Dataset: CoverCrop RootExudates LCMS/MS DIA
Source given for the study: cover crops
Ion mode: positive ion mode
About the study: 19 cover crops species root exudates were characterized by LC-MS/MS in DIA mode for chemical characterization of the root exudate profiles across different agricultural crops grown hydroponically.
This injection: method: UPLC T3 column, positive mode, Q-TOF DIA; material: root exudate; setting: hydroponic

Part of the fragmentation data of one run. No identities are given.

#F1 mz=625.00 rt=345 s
Mass|rel. int.
149.024|86
207.066|71
229.048|41
240.175|19
265.108|80
301.071|96
302.074|15
405.116|32
435.127|28
479.154|100
480.158|20
582.322|28
582.823|15
607.166|21

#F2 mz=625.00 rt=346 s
Mass|rel. int.
149.024|48
207.066|45
229.048|33
240.175|13
265.108|44
301.071|100
302.075|17
405.116|17
435.127|25
479.154|53
480.158|11
582.322|9
607.166|23
618.456|9

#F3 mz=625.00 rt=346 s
Mass|rel. int.
149.024|38
207.066|37
229.048|36
240.175|12
265.108|35
301.071|100
302.075|16
345.097|19
405.116|11
435.126|27
479.154|44
480.158|10
607.166|23
608.171|7

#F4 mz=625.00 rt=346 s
Mass|rel. int.
149.024|43
207.066|45
229.048|54
240.176|16
265.108|44
301.071|100
302.075|16
312.063|13
345.098|69
346.101|13
367.079|22
435.127|41
479.154|56
607.166|22

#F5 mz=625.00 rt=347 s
Mass|rel. int.
149.023|29
207.065|31
229.048|44
240.175|11
265.107|25
284.068|16
301.071|45
312.063|20
330.073|14
345.097|100
346.101|19
367.079|45
435.126|33
479.153|33

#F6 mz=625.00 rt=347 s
Mass|rel. int.
149.023|16
207.066|17
229.048|25
265.108|11
284.068|15
301.071|14
312.063|19
330.073|15
345.097|100
346.101|19
367.079|68
368.082|12
435.127|19
479.155|13

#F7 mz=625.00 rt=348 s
Mass|rel. int.
149.024|11
207.066|11
229.048|16
256.073|10
284.068|16
285.075|11
312.063|21
313.069|9
330.073|15
345.098|100
346.101|21
367.079|86
368.083|15
435.127|12

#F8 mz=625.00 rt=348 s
Mass|rel. int.
149.024|12
207.066|10
229.048|10
256.073|11
284.068|16
285.075|11
303.207|10
312.063|20
313.069|8
330.074|15
345.097|100
346.101|20
367.079|88
368.082|15

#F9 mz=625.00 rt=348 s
Mass|rel. int.
149.024|17
207.066|13
221.128|16
222.129|13
265.108|11
284.068|15
285.076|11
303.207|26
312.063|19
330.073|14
345.097|100
346.101|19
367.079|78
368.082|14

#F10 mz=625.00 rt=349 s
Mass|rel. int.
149.023|34
207.066|25
221.129|39
222.129|40
265.107|24
303.207|67
312.063|18
345.097|100
346.101|17
363.142|17
367.079|60
405.116|17
479.155|20
604.334|19

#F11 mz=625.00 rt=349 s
Mass|rel. int.
149.024|57
207.066|44
221.129|64
222.129|80
265.108|47
303.207|100
345.097|59
363.142|23
367.079|28
405.116|21
479.153|50
513.137|25
604.334|37
604.836|19

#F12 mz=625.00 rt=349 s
Mass|rel. int.
149.024|70
207.066|64
221.129|60
222.129|96
229.048|33
240.175|23
265.108|72
303.207|97
345.097|23
425.251|29
435.127|25
479.153|100
513.138|43
604.334|36

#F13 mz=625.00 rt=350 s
Mass|rel. int.
149.024|51
207.066|52
221.128|26
222.128|51
229.048|41
240.176|17
244.207|18
265.107|66
303.207|44
425.251|27
435.126|32
479.152|100
480.156|21
513.137|33

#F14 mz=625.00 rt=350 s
Mass|rel. int.
149.024|48
207.066|53
221.128|13
222.128|27
229.048|52
240.175|17
244.206|19
265.107|64
303.207|18
425.251|21
435.127|41
479.153|100
480.156|21
513.137|28

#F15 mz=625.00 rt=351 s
Mass|rel. int.
149.024|51
189.056|11
207.066|56
222.128|13
229.048|59
240.175|18
244.206|19
246.243|18
265.107|64
425.251|14
435.126|44
479.153|100
480.156|20
513.137|22

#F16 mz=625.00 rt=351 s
Mass|rel. int.
149.024|55
207.066|58
221.075|16
229.048|54
240.175|20
244.207|16
246.244|18
265.108|66
266.248|22
284.259|17
363.142|19
435.127|41
479.153|100
480.157|21

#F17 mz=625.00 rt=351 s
Mass|rel. int.
149.024|62
207.066|56
221.075|21
228.174|13
229.048|46
240.175|17
246.243|13
265.108|72
266.248|34
284.259|27
363.141|31
435.127|31
479.153|100
480.156|20

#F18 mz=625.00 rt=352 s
Mass|rel. int.
149.024|61
207.066|53
221.075|20
228.175|22
229.048|32
265.108|73
266.248|27
284.258|22
363.141|41
415.195|17
435.126|19
461.142|13
479.152|100
480.156|21

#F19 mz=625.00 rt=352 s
Mass|rel. int.
149.024|57
151.040|15
199.137|15
207.066|46
228.175|32
229.048|18
265.108|72
266.248|12
363.142|43
415.194|17
437.342|16
461.143|14
479.153|100
480.156|21

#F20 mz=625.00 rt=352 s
Mass|rel. int.
149.024|58
151.040|15
199.136|15
207.066|43
228.175|37
257.082|14
265.108|69
363.141|43
403.100|13
415.195|16
437.341|18
461.142|14
479.152|100
480.156|21

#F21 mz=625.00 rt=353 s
Mass|rel. int.
149.024|67
151.040|18
207.066|48
228.175|36
229.048|16
257.081|16
265.107|67
285.077|15
363.142|50
403.101|19
415.194|16
437.342|17
479.153|100
480.157|20

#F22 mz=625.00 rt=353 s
Mass|rel. int.
149.024|79
151.040|19
207.066|57
228.175|29
229.048|20
240.175|20
257.082|15
265.108|69
285.076|15
363.142|57
403.101|26
415.194|15
479.153|100
480.157|20

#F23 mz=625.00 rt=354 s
Mass|rel. int.
149.024|78
151.040|15
207.066|63
228.174|20
229.048|24
240.175|27
265.107|70
315.086|17
363.141|55
403.100|32
415.193|14
461.142|15
479.153|100
480.156|21

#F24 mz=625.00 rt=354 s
Mass|rel. int.
149.024|76
151.039|12
207.066|66
228.174|12
229.048|29
240.175|24
265.108|67
315.087|21
363.142|37
403.101|37
461.143|17
464.259|12
479.153|100
480.157|21

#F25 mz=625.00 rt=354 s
Mass|rel. int.
149.024|77
207.066|71
229.048|37
240.175|21
265.108|69
315.087|16
317.066|11
363.142|23
403.100|47
461.142|20
464.258|16
479.153|100
480.156|21
537.195|13

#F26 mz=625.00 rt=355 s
Mass|rel. int.
121.029|14
149.023|97
207.066|87
229.048|51
240.175|21
265.108|71
317.066|26
363.142|21
403.100|72
461.142|26
464.259|16
479.153|100
480.156|21
537.195|15

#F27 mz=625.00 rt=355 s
Mass|rel. int.
121.029|14
149.024|100
207.066|80
229.048|54
240.175|18
265.107|53
317.066|34
363.142|24
403.100|84
404.104|14
461.142|24
479.152|65
480.156|14
537.195|16

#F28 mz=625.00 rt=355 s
Mass|rel. int.
121.029|15
149.024|100
207.066|76
229.048|55
240.175|17
265.108|43
302.043|12
317.066|34
363.142|30
403.100|82
404.103|15
461.143|21
479.153|44
537.194|14

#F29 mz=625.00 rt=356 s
Mass|rel. int.
114.092|12
121.029|14
149.024|100
207.066|75
229.048|53
240.175|20
265.108|40
317.066|29
363.142|42
403.100|76
404.104|13
461.142|19
479.153|36
537.195|16

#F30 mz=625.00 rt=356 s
Mass|rel. int.
114.092|15
149.024|100
207.066|71
229.048|45
240.175|24
265.108|45
317.066|20
317.184|21
363.143|57
403.101|64
461.143|17
479.153|42
537.195|19
557.163|19

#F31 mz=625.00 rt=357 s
Mass|rel. int.
114.092|17
149.024|100
207.066|73
229.048|41
240.175|25
244.206|15
265.108|50
282.243|15
317.184|24
363.142|63
403.100|57
479.153|52
537.195|25
557.164|34

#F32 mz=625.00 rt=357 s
Mass|rel. int.
114.092|17
149.024|100
207.066|74
229.048|42
240.175|21
244.206|17
265.108|43
363.142|60
403.100|62
453.337|19
471.346|18
479.153|45
537.194|24
557.163|39

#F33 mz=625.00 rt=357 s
Mass|rel. int.
114.091|14
149.024|100
207.066|72
229.048|44
240.175|25
254.191|15
265.108|32
363.142|47
403.101|74
453.337|17
471.347|18
479.154|28
537.195|24
557.163|31

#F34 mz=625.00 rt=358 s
Mass|rel. int.
121.029|14
149.024|100
207.066|76
229.048|55
240.175|23
254.191|16
265.108|23
315.088|32
363.142|33
403.101|88
404.104|17
471.348|14
537.195|23
557.163|18

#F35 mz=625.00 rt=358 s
Mass|rel. int.
114.092|13
121.029|14
149.024|96
207.066|75
229.048|61
240.175|24
244.207|14
254.191|15
265.108|19
315.087|79
363.142|21
403.101|100
404.104|17
537.195|20

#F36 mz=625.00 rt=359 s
Mass|rel. int.
149.024|57
167.035|12
207.066|45
208.113|11
228.174|11
229.048|40
240.175|16
254.191|9
265.108|11
315.087|100
316.091|17
403.101|59
404.104|11
537.195|14

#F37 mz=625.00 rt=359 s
Mass|rel. int.
149.024|30
167.034|11
175.040|8
207.066|25
228.174|9
229.048|19
240.175|9
255.066|9
300.064|10
315.087|100
316.090|17
366.225|9
403.100|28
537.195|10

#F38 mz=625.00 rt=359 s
Mass|rel. int.
149.024|20
167.034|11
175.039|8
207.066|17
228.174|10
229.048|11
255.066|8
300.064|10
315.087|100
316.090|18
366.225|9
389.251|10
403.100|14
537.194|10

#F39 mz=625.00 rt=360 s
Mass|rel. int.
149.024|21
167.034|11
207.065|18
228.174|15
229.048|9
255.067|9
265.108|11
300.063|9
315.087|100
316.090|17
366.226|9
389.251|14
403.100|10
537.194|13

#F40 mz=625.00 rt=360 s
Mass|rel. int.
149.024|41
167.034|11
207.066|32
228.174|29
244.207|12
252.176|14
265.108|21
315.087|100
316.091|17
389.251|27
415.195|12
527.154|11
537.194|24
541.353|15

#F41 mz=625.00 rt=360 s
Mass|rel. int.
149.024|100
207.066|75
228.175|55
252.175|31
254.191|29
265.108|50
315.087|95
389.251|60
415.194|26
441.211|22
479.190|23
527.152|24
537.195|51
541.351|35

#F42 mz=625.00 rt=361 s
Mass|rel. int.
149.024|100
207.066|71
228.174|41
252.175|23
254.191|24
265.108|46
315.088|34
389.252|70
437.341|22
441.210|28
479.190|35
527.154|27
537.195|47
563.304|24

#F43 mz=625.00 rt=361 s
Mass|rel. int.
149.024|100
207.066|73
228.175|26
229.049|21
240.175|21
265.107|47
389.251|83
403.100|21
437.342|23
441.212|29
479.191|38
493.168|24
527.153|24
537.195|45

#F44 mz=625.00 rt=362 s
Mass|rel. int.
114.092|20
149.024|93
207.066|69
229.049|22
240.175|22
265.108|48
291.157|25
389.251|100
415.195|25
441.211|29
479.189|30
493.168|42
527.153|21
537.195|45

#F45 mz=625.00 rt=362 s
Mass|rel. int.
114.091|19
149.024|77
207.066|61
229.048|18
240.176|20
265.107|45
291.157|23
389.251|100
390.254|19
415.195|23
427.266|19
479.190|23
493.168|49
537.194|41

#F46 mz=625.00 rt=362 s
Mass|rel. int.
114.092|19
149.024|73
207.066|54
265.107|43
266.174|23
329.103|36
383.148|27
389.251|100
415.195|22
427.267|23
479.190|20
493.169|61
537.195|42
601.190|39

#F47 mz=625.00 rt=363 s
Mass|rel. int.
114.092|20
149.024|61
207.066|52
265.108|42
266.174|28
329.102|51
383.148|41
389.251|100
427.267|19
479.191|21
483.126|20
493.169|62
537.195|39
601.190|68

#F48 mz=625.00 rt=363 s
Mass|rel. int.
149.024|55
207.066|44
222.128|19
265.108|40
266.175|25
329.103|44
383.148|32
389.251|96
479.191|19
483.126|29
493.168|59
537.195|35
601.190|100
602.194|28

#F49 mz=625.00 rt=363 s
Mass|rel. int.
149.024|46
207.066|33
222.129|25
265.108|28
269.094|17
329.103|22
389.251|68
427.267|19
483.127|29
493.169|44
515.230|13
537.195|24
601.190|100
602.194|29

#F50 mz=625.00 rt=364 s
Mass|rel. int.
149.024|44
207.066|30
222.128|32
265.107|26
269.094|35
389.251|60
427.267|26
483.128|30
493.168|44
515.229|32
537.194|22
560.251|25
601.190|100
602.194|30

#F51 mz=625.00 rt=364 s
Mass|rel. int.
149.024|52
207.066|38
222.128|50
265.107|31
269.093|83
389.251|65
427.267|44
483.128|32
493.168|56
515.230|88
537.195|31
560.251|67
601.190|100
602.194|29

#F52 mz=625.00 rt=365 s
Mass|rel. int.
149.024|41
207.066|31
222.128|43
265.108|28
269.093|98
389.252|52
427.267|38
431.146|31
482.674|30
493.169|46
515.230|100
516.233|30
560.251|80
601.190|49

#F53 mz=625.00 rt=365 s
Mass|rel. int.
149.024|37
207.066|31
222.129|52
265.108|29
269.094|98
351.215|38
389.252|53
427.267|31
431.146|30
482.674|30
493.169|49
515.230|100
516.233|30
560.252|80

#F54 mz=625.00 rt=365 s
Mass|rel. int.
149.024|49
207.066|45
222.128|97
265.108|39
269.093|99
351.215|72
389.252|69
439.357|32
479.191|33
482.674|32
493.169|61
515.230|100
537.195|40
560.251|80

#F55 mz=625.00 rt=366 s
Mass|rel. int.
149.023|40
207.066|38
222.128|100
247.058|26
265.108|32
269.093|50
351.214|61
389.251|46
415.195|24
423.362|31
493.169|43
515.229|47
537.195|32
560.251|35

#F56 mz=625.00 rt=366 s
Mass|rel. int.
149.024|39
207.066|39
222.128|100
240.175|24
247.059|29
265.108|29
269.093|23
351.215|48
389.251|34
415.195|24
423.362|36
441.211|42
493.170|37
537.195|32

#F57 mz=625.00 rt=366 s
Mass|rel. int.
149.024|55
207.065|51
222.128|100
240.175|39
247.059|32
265.108|33
351.215|39
389.251|29
415.194|30
423.362|32
441.211|72
493.168|37
537.194|37
619.442|27

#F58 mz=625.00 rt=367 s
Mass|rel. int.
114.092|36
149.024|80
207.066|81
222.128|96
240.176|71
265.107|52
351.214|36
415.194|37
427.267|35
441.211|100
444.164|44
493.169|40
537.195|55
619.441|66

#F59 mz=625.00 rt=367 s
Mass|rel. int.
114.091|41
149.024|91
207.065|100
222.128|64
240.175|94
265.108|63
427.267|61
441.211|76
444.164|54
453.210|65
455.352|61
537.195|75
607.330|46
619.440|92

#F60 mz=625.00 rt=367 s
Mass|rel. int.
149.024|28
207.066|34
240.175|30
265.107|20
285.078|18
437.341|26
453.210|20
455.352|100
456.356|31
473.362|40
506.357|32
537.195|25
607.329|22
619.438|28

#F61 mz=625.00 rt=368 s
Mass|rel. int.
149.024|8
207.066|9
240.175|9
437.342|25
438.345|8
455.353|100
456.356|31
457.365|14
473.363|43
474.367|13
506.357|15
537.195|9
613.374|10
619.432|8

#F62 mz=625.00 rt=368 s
Mass|rel. int.
304.098|6
437.342|26
438.345|8
439.356|7
455.353|100
456.356|32
457.365|16
473.363|43
474.367|13
475.376|7
506.357|8
537.195|5
613.375|10
615.388|6

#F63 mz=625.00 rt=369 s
Mass|rel. int.
191.179|7
304.097|7
437.342|25
438.345|8
439.356|9
455.352|100
456.356|31
457.365|20
458.370|5
473.363|43
474.366|13
475.376|9
613.374|10
615.388|7

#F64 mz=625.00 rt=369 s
Mass|rel. int.
191.180|10
304.097|8
437.341|24
438.345|7
439.357|15
455.352|100
456.356|31
457.366|27
458.371|7
473.363|44
474.367|13
475.377|13
613.373|10
615.388|10

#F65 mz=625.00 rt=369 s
Mass|rel. int.
191.180|14
304.097|9
421.346|11
437.341|26
439.357|26
455.352|100
456.355|31
457.366|36
458.370|10
473.362|43
474.366|13
475.377|18
613.373|10
615.389|16

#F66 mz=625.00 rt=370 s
Mass|rel. int.
191.180|19
281.129|13
421.347|25
437.342|26
439.357|52
440.361|16
455.352|100
456.356|32
457.367|47
458.371|14
473.363|42
475.378|23
615.389|27
619.437|17

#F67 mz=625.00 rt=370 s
Mass|rel. int.
191.179|23
367.116|24
421.347|51
437.341|29
439.357|94
440.361|29
455.352|100
456.356|31
457.367|63
473.363|42
475.378|29
597.378|23
615.390|47
619.439|38

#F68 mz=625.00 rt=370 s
Mass|rel. int.
149.024|31
207.066|26
367.116|57
421.347|57
439.357|100
440.361|30
455.352|59
457.368|48
461.142|41
473.363|24
537.195|24
597.379|26
615.389|46
619.439|44

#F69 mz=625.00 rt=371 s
Mass|rel. int.
149.024|53
207.066|39
242.191|28
265.108|42
367.116|100
421.347|47
439.357|86
455.352|34
457.367|31
461.142|98
537.196|25
597.379|23
615.390|39
619.440|42

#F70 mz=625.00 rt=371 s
Mass|rel. int.
114.092|14
149.023|39
207.066|33
242.191|15
247.058|21
254.190|14
265.108|41
281.118|15
367.116|64
415.195|18
421.346|15
439.357|30
461.142|100
462.146|22

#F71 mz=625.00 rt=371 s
Mass|rel. int.
114.092|9
149.024|28
207.066|26
215.091|11
247.058|17
254.191|10
258.222|10
265.108|38
281.116|14
329.136|16
367.115|30
415.194|12
461.141|100
462.145|21

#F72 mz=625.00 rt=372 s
Mass|rel. int.
149.024|22
207.066|24
215.092|11
247.059|16
258.222|7
265.108|38
281.117|16
329.137|23
367.116|13
415.194|8
461.143|100
462.147|22
463.154|8
469.332|8

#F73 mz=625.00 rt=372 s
Mass|rel. int.
91.055|7
149.024|20
207.066|24
215.092|10
247.058|17
265.108|38
281.117|13
315.089|9
329.137|34
367.116|7
461.142|100
462.146|23
463.153|8
469.331|7

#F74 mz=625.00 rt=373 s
Mass|rel. int.
91.055|6
149.024|19
207.066|21
215.092|11
247.058|17
265.108|35
281.118|10
315.087|7
329.136|38
330.140|7
441.336|6
461.142|100
462.146|21
463.153|7

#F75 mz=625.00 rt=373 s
Mass|rel. int.
91.055|6
149.024|17
207.066|18
215.092|11
247.059|17
265.108|29
281.120|7
329.137|39
330.141|7
367.116|6
441.337|8
461.142|100
462.146|22
513.267|10

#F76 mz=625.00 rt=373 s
Mass|rel. int.
149.024|16
207.066|17
215.092|12
237.074|5
247.058|17
265.108|24
281.124|6
329.136|35
330.140|6
367.116|6
441.337|6
461.142|100
462.146|21
513.267|12

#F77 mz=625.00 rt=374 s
Mass|rel. int.
114.092|5
149.024|17
207.066|17
215.092|13
237.074|5
247.058|17
265.108|20
281.123|7
329.137|27
367.116|7
461.142|100
462.146|21
513.268|10
619.440|6

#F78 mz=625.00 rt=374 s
Mass|rel. int.
149.024|17
157.050|5
207.066|17
215.092|13
238.160|6
247.059|17
265.108|19
281.122|7
329.137|17
367.116|9
461.142|100
462.146|22
513.270|7
619.440|8

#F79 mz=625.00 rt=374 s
Mass|rel. int.
149.024|17
207.066|17
215.092|13
237.074|5
238.159|9
247.058|16
265.108|20
281.122|6
329.136|7
367.116|9
461.142|100
462.146|22
537.195|5
619.440|7

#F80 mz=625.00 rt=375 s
Mass|rel. int.
149.024|16
157.051|5
207.066|17
215.092|12
222.128|7
237.073|5
238.159|10
247.058|15
265.108|23
367.116|7
461.142|100
462.146|21
463.152|6
537.196|5

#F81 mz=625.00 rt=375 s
Mass|rel. int.
149.023|17
157.050|5
207.065|20
215.091|12
222.128|12
238.159|10
247.058|15
265.107|28
367.116|6
461.142|100
462.146|22
463.152|7
537.194|5
607.330|5

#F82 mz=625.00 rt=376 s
Mass|rel. int.
84.960|7
149.024|16
152.108|6
207.066|21
215.092|13
222.128|16
238.160|7
240.175|5
247.059|14
256.226|10
265.108|29
461.144|100
462.147|21
463.155|6

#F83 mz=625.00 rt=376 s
Mass|rel. int.
149.024|19
152.107|11
207.066|24
215.092|11
222.128|19
240.175|6
247.058|13
254.191|6
256.225|15
265.108|30
461.142|100
462.146|21
463.152|7
537.194|6

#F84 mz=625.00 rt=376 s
Mass|rel. int.
149.024|19
152.107|20
207.066|26
215.092|13
222.129|21
247.059|13
254.191|10
256.225|17
265.108|30
292.189|10
455.352|11
461.142|100
462.145|22
569.127|9

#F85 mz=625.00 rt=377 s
Mass|rel. int.
149.024|23
152.107|26
207.066|29
215.091|13
222.128|19
247.059|15
254.191|14
256.225|14
265.108|28
281.118|13
292.189|14
455.352|18
461.142|100
462.145|22

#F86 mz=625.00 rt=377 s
Mass|rel. int.
149.023|33
152.108|21
207.066|34
215.091|13
222.128|18
247.059|18
254.191|14
265.108|29
281.118|19
353.230|14
453.116|20
455.352|21
461.142|100
462.146|21

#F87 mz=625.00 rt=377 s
Mass|rel. int.
149.024|50
207.066|44
215.092|15
222.128|18
247.058|23
265.107|34
281.117|21
305.100|32
353.230|25
453.116|46
455.352|16
461.142|100
462.146|22
537.195|14

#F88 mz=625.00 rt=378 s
Mass|rel. int.
149.024|75
207.066|60
222.128|24
247.058|33
265.107|47
268.207|19
281.116|18
305.100|59
353.229|32
369.195|17
453.116|96
454.119|20
461.142|100
462.145|20

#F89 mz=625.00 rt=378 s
Mass|rel. int.
149.024|69
207.066|50
222.128|19
242.191|16
247.058|27
265.108|43
268.207|22
305.100|60
353.230|24
369.195|12
453.116|100
454.120|23
461.142|59
462.146|12

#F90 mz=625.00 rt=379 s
Mass|rel. int.
149.024|66
207.066|48
222.128|19
242.192|15
247.059|25
258.223|11
265.108|41
268.207|26
305.100|61
353.229|24
369.195|11
453.116|100
454.119|22
461.142|43

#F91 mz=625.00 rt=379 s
Mass|rel. int.
149.024|72
207.065|52
222.128|20
242.191|13
247.058|27
258.222|16
265.107|50
268.206|26
305.100|62
353.229|37
369.195|16
453.116|100
454.120|22
461.142|46
